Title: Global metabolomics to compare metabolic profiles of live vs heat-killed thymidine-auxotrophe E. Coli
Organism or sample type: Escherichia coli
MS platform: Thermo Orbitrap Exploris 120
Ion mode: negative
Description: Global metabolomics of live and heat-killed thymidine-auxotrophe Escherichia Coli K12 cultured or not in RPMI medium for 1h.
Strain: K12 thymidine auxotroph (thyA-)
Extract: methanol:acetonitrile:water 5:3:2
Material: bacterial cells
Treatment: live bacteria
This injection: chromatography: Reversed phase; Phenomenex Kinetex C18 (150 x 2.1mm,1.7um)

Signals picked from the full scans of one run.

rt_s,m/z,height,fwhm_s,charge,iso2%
176,299.044,8.8e4,4,-,-
176,367.273,3.6e5,4,-,-
176,377.299,1.7e5,4,-,-
176,669.298,1.5e5,5,-,-
176,725.283,1.2e5,5,-,-
176,351.087,1.1e5,4,-,-
176,119.947,1.0e5,5,-,-
176,658.445,9.7e4,3,-,-
176,232.925,9.3e4,2,-,-
176,305.216,7.8e4,6,-,-
176,415.211,7.5e4,3,-,-
177,160.911,1.4e5,9,-,-
177,480.119,1.3e5,4,-,-
177,465.307,1.3e5,2,-,-
177,547.235,1.1e5,5,-,-
177,521.397,9.7e4,4,-,-
177,168.989,9.5e4,2,-,-
177,160.937,8.3e4,4,-,-
177,108.902,3.2e5,4,-,-
177,160.868,3.0e5,6,-,-
177,381.240,1.1e5,3,-,-
177,367.246,4.4e5,5,-,-
177,118.927,3.9e5,5,-,-
177,134.897,3.2e5,5,-,-
177,832.579,2.1e5,4,1,-
177,823.645,1.6e5,12,-,-
177,623.215,1.4e5,3,-,-
177,559.308,1.0e5,11,-,-
177,116.931,8.6e4,2,-,-
178,72.943,1.8e5,5,-,-
178,152.884,1.7e5,4,-,-
178,171.832,1.5e5,10,-,-
178,336.966,9.3e4,2,-,-
178,657.458,8.6e4,3,-,-
178,662.378,7.2e4,3,-,-
178,715.512,7.0e4,3,-,-
178,583.431,2.0e5,5,-,-
178,277.068,1.6e5,3,-,-
178,91.816,1.3e5,2,-,-
178,393.278,1.0e5,3,-,-
178,371.265,8.6e4,2,-,-
178,404.139,7.1e4,4,-,-
178,369.268,6.9e5,4,-,-
178,96.922,3.0e5,6,-,-
178,582.438,2.6e5,4,-,-
178,110.899,2.1e5,5,-,-
178,632.430,1.6e5,3,-,-
178,447.244,1.5e5,3,-,-
178,242.176,1.1e5,2,-,-
178,755.547,1.1e5,3,-,-
178,403.325,8.6e4,3,-,-
178,443.226,8.4e4,2,-,-
178,338.237,7.7e4,1,-,-
178,518.281,1.4e5,6,-,-
178,593.259,1.1e5,2,-,-
178,497.129,1.1e5,2,-,-
178,815.494,1.0e5,6,-,-
178,169.388,9.9e4,4,-,-
178,118.016,8.0e4,1,-,-
178,460.258,7.8e4,3,-,-
178,145.033,7.4e4,2,-,-
178,670.300,6.7e4,3,-,-
179,120.032,5.3e5,93,-,-
179,727.496,1.2e5,5,-,-
179,298.157,1.1e5,3,-,-
179,526.377,1.1e5,2,-,-
179,584.435,1.0e5,2,-,-
179,581.434,6.9e5,5,-,-
179,261.985,1.5e5,3,-,-
179,68.996,1.0e5,2,-,-
179,596.453,3.7e5,11,-,-
179,70.946,2.0e5,18,-,-
179,707.578,1.6e5,4,-,-
179,75.507,1.0e5,5,-,-
179,156.866,1.0e5,6,-,-
179,286.969,2.1e5,32,-,-
179,694.548,1.4e5,6,-,-
179,781.458,1.3e5,1,-,-
179,473.271,1.1e5,4,-,-
179,218.941,1.0e5,3,-,-
179,180.034,8.1e4,2,-,-
180,91.816,1.2e5,2,-,-
180,734.436,1.2e5,5,-,-
180,345.174,1.0e5,3,-,-
180,123.902,5.9e5,21,-,-
180,220.938,9.4e4,3,-,-
180,538.396,9.3e4,2,-,-
180,80.279,3.3e5,2,-,-
180,779.461,2.9e5,2,1,-
180,366.222,1.1e5,5,-,-
180,577.245,6.5e4,2,-,-
181,585.360,7.4e5,76,-,-
181,806.481,5.7e5,6,-,-
181,91.317,3.8e5,14,-,-
181,444.262,3.8e5,9,-,-
181,349.073,1.6e5,11,-,-
181,121.030,1.4e5,18,-,-
181,821.428,1.2e5,2,-,-
181,443.269,1.2e5,5,-,-
181,187.131,1.2e5,2,-,-
181,465.308,1.2e5,2,-,-
181,518.263,1.1e5,3,-,-
181,397.235,1.1e5,6,-,-
181,169.389,1.1e5,2,-,-
181,529.297,1.0e5,7,-,-
181,128.010,1.0e5,1,-,-
181,369.268,7.4e5,4,-,-
181,186.881,3.5e5,3,-,-
181,367.247,3.5e5,3,-,-
181,483.328,3.4e5,8,-,-
181,289.070,2.4e5,7,-,-
181,127.341,2.1e5,6,-,-
181,348.093,1.2e5,4,-,-
181,171.048,1.1e5,4,-,-
181,118.016,1.0e5,1,-,-
181,135.903,9.2e4,2,-,-
181,510.341,8.4e4,4,-,-
181,847.444,6.8e5,4,1,-
181,159.939,4.9e5,2,-,-
181,433.167,3.1e5,20,-,-
181,435.164,2.2e5,12,-,-
181,661.376,2.0e5,8,-,-
181,821.451,1.8e5,5,-,-
181,138.890,1.8e5,4,-,-
181,266.151,1.7e5,6,-,-
181,729.626,1.7e5,2,-,-
181,396.296,1.5e5,7,-,-
181,525.357,1.5e5,6,-,-
181,365.291,1.4e5,3,-,-
181,564.250,1.3e5,14,-,-
181,827.566,1.2e5,21,-,-
181,127.841,1.0e5,25,-,-
181,419.133,9.9e4,5,-,-
181,163.038,9.1e4,2,-,-
181,91.567,8.7e4,14,-,-
181,329.153,7.9e4,2,-,-
181,351.221,2.8e5,3,-,-
181,338.237,1.6e5,4,-,-
181,287.994,1.3e5,4,-,-
181,514.369,1.2e5,5,-,-
181,683.550,1.1e5,3,-,-
181,65.014,1.1e5,8,-,-
182,83.281,4.0e5,3,-,-
182,248.973,2.2e5,22,-,-
182,187.132,1.4e5,2,-,-
182,293.207,1.2e5,2,-,-
182,171.832,1.1e5,6,-,-
182,281.044,9.0e4,3,-,-
182,155.866,7.2e5,50,-,-
182,403.138,6.0e5,42,-,-
182,601.355,4.9e5,77,-,-
182,417.172,2.4e5,11,-,-
182,80.002,1.9e5,6,-,-
182,68.996,1.7e5,1,-,-
182,523.341,1.5e5,12,-,-
182,547.234,1.5e5,3,-,-
182,156.866,1.3e5,7,-,-
182,421.157,1.2e5,4,-,-
182,169.389,1.1e5,2,-,-
182,561.438,1.1e5,2,-,-
182,86.060,3.8e5,4,-,-
182,291.210,3.5e5,3,-,-
182,273.075,3.4e5,26,-,-
182,160.038,1.8e5,51,-,-
182,734.435,1.4e5,1,-,-
182,280.047,1.8e5,3,-,-
182,248.582,1.2e5,5,-,-
182,445.248,1.1e5,4,-,-
182,193.385,7.4e4,2,-,-
183,367.246,3.2e5,5,-,-
183,873.459,2.3e5,2,-,-
183,411.288,1.6e5,4,-,-
183,202.082,1.2e5,9,-,-
183,807.474,4.5e5,6,-,-
183,160.912,1.5e5,8,-,-
183,513.302,1.2e5,4,-,-
183,438.308,7.9e4,2,-,-
183,91.317,3.5e5,2,-,-
183,420.155,2.8e5,2,-,-
183,509.330,2.3e5,55,-,-
183,127.341,2.0e5,3,-,-
183,501.230,1.9e5,2,-,-
183,629.368,1.6e5,5,-,-
183,395.239,1.6e5,9,-,-
183,309.174,1.1e5,4,-,-
183,822.455,9.2e4,3,-,-
183,370.269,9.0e4,2,-,-
184,160.869,1.7e5,6,-,-
184,407.060,1.5e5,18,-,-
184,351.087,1.5e5,3,-,-
184,336.966,1.3e5,6,-,-
184,91.816,1.3e5,1,-,-
184,808.478,2.2e5,5,-,-
184,280.051,1.2e5,5,-,-
184,592.336,1.0e5,5,-,-
184,361.278,9.6e4,2,-,-
184,474.389,6.7e4,1,-,-
184,281.249,5.3e5,3,1,-
184,518.281,1.3e5,6,-,-
184,169.388,1.3e5,2,-,-
184,397.235,1.2e5,2,-,-
184,559.308,1.2e5,3,-,-
184,554.348,1.1e5,5,-,-
184,347.094,6.7e5,62,-,-
184,831.493,4.4e5,4,1,33
184,705.571,3.9e5,27,-,-
184,677.588,2.5e5,2,-,-
184,573.323,1.9e5,24,-,-
184,365.289,1.8e5,8,-,-
184,251.096,1.8e5,3,-,-
184,118.016,1.7e5,5,-,-
184,694.548,1.6e5,3,-,-
184,112.015,1.4e5,7,-,-
184,597.350,1.3e5,2,-,-
184,175.080,1.3e5,3,-,-
184,379.083,1.1e5,2,-,-
185,369.268,6.8e5,16,-,-
185,615.371,1.6e5,4,-,-
185,277.058,1.1e5,2,-,-
185,762.537,1.1e5,2,-,-
185,419.133,1.1e5,2,-,-
185,779.461,8.4e4,3,-,-
185,366.222,7.8e4,3,-,-
185,342.173,7.4e5,47,-,-
185,154.869,1.8e5,2,-,-
185,236.096,1.5e5,4,-,-
185,135.971,1.5e5,6,-,-
185,317.225,1.4e5,4,-,-
185,419.169,1.2e5,2,-,-
185,745.502,1.0e5,7,-,-
185,641.572,9.9e4,1,-,-
185,159.942,9.3e4,4,-,-
185,91.317,2.9e5,2,-,-
185,667.314,1.5e5,19,-,-
185,91.816,1.2e5,2,-,-
185,755.547,1.1e5,6,-,-
185,828.570,1.1e5,2,-,-
185,863.436,9.3e4,2,-,-
185,180.034,8.9e4,5,-,-
185,126.905,7.2e4,3,-,-
185,439.284,6.7e4,2,-,-
185,665.317,2.8e5,13,-,-
185,583.431,1.9e5,4,-,-
185,443.224,1.3e5,2,-,-
186,591.343,1.5e5,8,-,-
186,185.075,1.2e5,4,-,-
186,365.229,8.3e4,3,-,-
186,705.580,2.1e5,3,-,-
186,422.150,1.5e5,2,-,-
186,457.275,1.4e5,2,-,-
186,827.566,1.1e5,5,-,-
186,348.094,1.1e5,5,-,-
186,789.529,9.4e4,2,-,-
186,83.025,5.2e5,1,-,-
186,754.550,1.9e5,12,-,-
186,495.364,1.1e5,7,-,-
186,687.480,1.1e5,3,-,-
186,484.331,8.0e4,1,-,-
187,509.394,1.3e5,5,-,-
187,114.949,1.1e5,5,-,-
187,480.119,9.4e4,6,-,-
187,662.378,8.7e4,4,-,-
187,759.508,3.2e5,8,-,-
187,340.203,1.6e5,10,-,-
187,593.259,1.4e5,3,-,-
187,631.365,1.3e5,5,-,-
187,146.035,8.4e4,4,-,-
187,510.339,6.2e4,2,-,-
187,84.009,4.3e5,27,-,-
187,367.246,3.8e5,2,-,-
187,91.317,2.9e5,1,-,-
187,146.997,2.3e5,7,-,-
187,598.450,1.5e5,14,-,-
187,218.965,1.4e5,10,-,-
187,511.334,1.4e5,3,-,-
187,336.966,1.0e5,2,-,-
187,415.292,9.4e4,3,-,-
187,708.581,8.3e4,2,-,-
187,148.994,6.9e4,5,-,-
188,396.296,1.3e5,5,-,-
188,611.329,1.1e5,2,-,-
188,465.307,7.7e4,2,-,-
188,365.253,7.1e5,18,-,-
188,509.342,3.0e5,3,-,-
188,511.340,2.1e5,2,-,-
188,729.527,1.4e5,4,-,-
188,370.270,1.4e5,3,-,-
188,171.832,1.1e5,5,-,-
188,546.241,8.9e4,3,-,-
188,96.020,8.2e4,4,-,-
188,413.231,1.4e5,22,-,-
188,695.542,1.3e5,9,-,-
188,657.454,9.0e4,3,-,-
188,468.290,6.7e4,4,-,-
188,733.434,2.3e5,8,1,-
188,127.341,1.9e5,12,-,-
188,411.288,1.6e5,4,-,-
188,720.490,1.4e5,11,-,-
188,135.902,1.2e5,4,-,-
188,174.042,1.1e5,5,-,-
188,703.511,1.1e5,6,-,-
188,534.354,1.0e5,11,-,-
188,248.582,9.4e4,2,-,-
188,127.841,8.8e4,35,-,-
188,675.534,7.5e4,2,-,-
189,127.897,1.2e5,4,-,-
189,345.174,1.2e5,9,-,-
189,309.174,8.8e4,2,-,-
189,171.048,1.1e5,6,-,-
189,168.989,8.6e4,5,-,-
189,497.167,7.9e4,1,-,-
189,847.646,7.0e4,2,-,-
189,670.300,9.0e4,2,-,-
189,773.466,7.2e4,3,-,-
189,661.358,6.9e4,2,-,-
189,439.284,6.7e4,3,-,-
189,393.278,1.3e5,6,-,-
189,828.568,1.2e5,4,-,-
189,159.942,7.7e4,4,-,-
189,338.237,7.6e4,4,-,-
190,65.260,3.3e5,43,-,-
190,280.047,1.8e5,10,-,-
190,611.384,1.3e5,11,-,-
190,169.389,1.2e5,5,-,-
190,701.539,1.1e5,5,-,-
190,156.866,9.3e4,1,-,-
190,307.195,8.6e4,3,-,-
190,473.271,6.9e4,2,-,-
190,369.269,5.7e5,3,-,-
190,158.871,4.4e5,50,-,-
190,447.245,1.3e5,4,-,-
190,365.294,1.2e5,5,-,-
190,689.583,1.1e5,8,-,-
191,659.466,3.4e5,4,-,-
191,597.447,2.8e5,23,-,-
191,229.067,1.8e5,12,-,-
191,351.069,1.3e5,9,-,-
191,114.949,8.9e4,1,-,-
191,275.049,8.7e4,2,-,-
191,431.242,8.2e4,2,-,-
191,208.935,8.1e4,7,-,-
191,443.223,7.3e4,3,-,-
191,367.246,3.3e5,4,-,-
191,70.946,2.2e5,12,-,-
191,445.247,1.7e5,2,-,-
191,119.947,1.3e5,4,-,-
191,349.073,1.2e5,4,-,-
191,623.215,1.2e5,7,-,-
191,157.863,1.2e5,7,-,-
191,341.161,1.0e5,3,-,-
191,366.222,9.8e4,3,-,-
191,529.297,9.6e4,2,-,-
191,149.905,9.6e4,5,-,-
191,645.298,9.6e4,2,-,-
191,423.252,9.3e4,3,-,-
191,202.082,9.1e4,2,-,-
191,551.157,6.1e4,2,-,-
191,659.379,4.0e5,24,-,-
191,759.518,2.7e5,2,1,-
191,505.206,2.4e5,21,-,-
191,525.201,1.4e5,6,-,-
191,797.555,1.3e5,6,-,-
191,489.265,9.2e4,6,-,-
191,465.307,8.9e4,5,-,-
191,329.288,1.2e5,9,-,-
191,419.133,1.1e5,4,-,-
191,379.082,1.1e5,9,-,-
191,365.235,1.1e5,2,-,-
191,128.035,9.0e4,3,-,-
191,540.394,8.6e4,2,-,-
191,417.209,8.1e4,2,-,-
191,746.451,6.8e4,2,-,-
192,685.482,1.3e5,3,-,-
192,645.131,1.3e5,2,-,-
192,742.539,4.5e5,25,-,-
192,503.209,4.0e5,26,-,-
192,705.581,3.0e5,13,-,-
192,584.401,1.3e5,11,-,-
192,666.319,1.3e5,22,-,-
192,169.389,1.3e5,3,-,-
192,158.912,1.2e5,10,-,-
192,678.590,1.1e5,2,-,-
192,403.325,1.0e5,6,-,-
192,281.129,9.7e4,8,-,-
192,309.174,7.8e4,2,-,-
192,832.579,2.0e5,15,-,-
192,343.181,1.1e5,5,-,-
192,280.974,9.4e4,2,-,-
192,497.129,9.1e4,9,-,-
192,523.217,8.2e4,3,-,-
192,343.164,7.8e4,2,-,-
192,156.866,7.4e4,3,-,-
193,118.927,4.4e5,19,-,-
193,731.436,5.2e5,53,-,-
193,791.403,2.0e5,12,-,-
193,140.976,1.5e5,13,-,-
193,195.976,1.3e5,5,-,-
193,160.869,1.0e5,3,-,-
193,588.360,9.2e4,2,-,-
193,443.268,7.6e4,2,-,-
